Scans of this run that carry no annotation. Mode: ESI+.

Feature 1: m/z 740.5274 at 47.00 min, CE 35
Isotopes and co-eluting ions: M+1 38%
599.3677/1.00

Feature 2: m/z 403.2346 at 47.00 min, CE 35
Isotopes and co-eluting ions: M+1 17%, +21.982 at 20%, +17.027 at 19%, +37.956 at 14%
249.0639/0.04
272.8459/0.09
277.2974/0.07
294.2875/0.03
328.9366/1.00
347.1326/0.03
360.9250/0.21
385.1013/0.12

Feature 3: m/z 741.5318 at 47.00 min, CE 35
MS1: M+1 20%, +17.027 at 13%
599.6224/0.13
600.4269/1.00

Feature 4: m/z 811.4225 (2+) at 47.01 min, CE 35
666.1722/0.11
666.9998/0.03
680.2868/0.43
681.0317/0.12
723.0372/0.16
728.1377/0.04
736.9249/1.00
737.9307/0.06
788.3837/0.14
789.0443/0.06
793.5967/0.09
794.4877/0.04
995.4500/0.04
1065.5255/0.04
1066.5332/0.06
1164.6254/0.10
1165.5493/0.16
1166.5364/0.05
1222.5266/0.08

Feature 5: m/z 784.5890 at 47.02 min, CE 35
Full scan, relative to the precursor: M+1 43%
249.1378/0.06
309.2174/0.09
502.3260/0.23
503.1689/0.10
504.3571/0.41
520.1373/1.00
522.4186/0.47
561.8212/0.05
575.2364/0.46
643.2258/0.09
671.4449/0.16
767.6342/0.29

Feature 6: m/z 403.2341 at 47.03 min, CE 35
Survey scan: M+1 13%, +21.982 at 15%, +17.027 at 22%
213.0568/0.06
216.9972/0.11
273.1689/0.10
295.3210/0.04
296.0890/0.04
319.2878/0.03
328.9041/1.00
340.3644/0.03
343.3148/0.03
359.3094/0.09
361.3038/0.06
375.1229/0.05
381.2231/0.11
382.0883/0.03
384.9262/0.03
387.0658/0.06

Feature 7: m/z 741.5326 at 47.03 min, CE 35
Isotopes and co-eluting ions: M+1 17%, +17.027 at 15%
599.5815/0.12
600.4543/1.00

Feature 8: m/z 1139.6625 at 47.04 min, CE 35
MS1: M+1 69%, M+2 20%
1010.4609/0.05
1053.6204/0.03
1081.5560/1.00
1082.5212/0.03
1121.5559/0.40

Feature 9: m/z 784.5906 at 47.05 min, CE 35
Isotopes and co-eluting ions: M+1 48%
319.3629/0.09
342.2818/0.08
431.4368/0.16
443.2485/0.13
502.5103/0.54
504.4727/0.79
520.3507/0.88
522.1535/1.00
553.2773/0.60
575.3132/0.20
600.7506/0.21
601.5046/0.20
643.5250/0.41
670.7880/0.12
704.7856/0.07
741.4529/0.48
756.6528/0.07
763.1292/0.75
766.2773/0.19
767.5476/0.16

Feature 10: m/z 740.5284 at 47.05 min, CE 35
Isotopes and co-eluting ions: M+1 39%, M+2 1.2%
599.3786/1.00

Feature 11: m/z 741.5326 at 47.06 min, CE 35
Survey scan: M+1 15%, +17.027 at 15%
599.7240/0.15
600.4865/1.00

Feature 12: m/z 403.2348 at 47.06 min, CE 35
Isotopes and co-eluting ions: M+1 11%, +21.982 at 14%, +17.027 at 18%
137.0617/0.07
217.1725/0.07
273.2305/0.24
283.3267/0.03
297.1340/0.07
327.1408/0.10
328.8276/1.00
329.7237/0.04
341.3879/0.09
360.7817/0.20
381.8601/0.06
383.4518/0.07
385.1590/0.03
394.4080/0.06

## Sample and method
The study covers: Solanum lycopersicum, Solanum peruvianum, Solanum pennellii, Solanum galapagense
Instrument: LTQ-FT (Thermo Fisher Scientific)
Sample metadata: cultivar: LA1408; tissue: fruit; organism: Solanum galapagense
Title: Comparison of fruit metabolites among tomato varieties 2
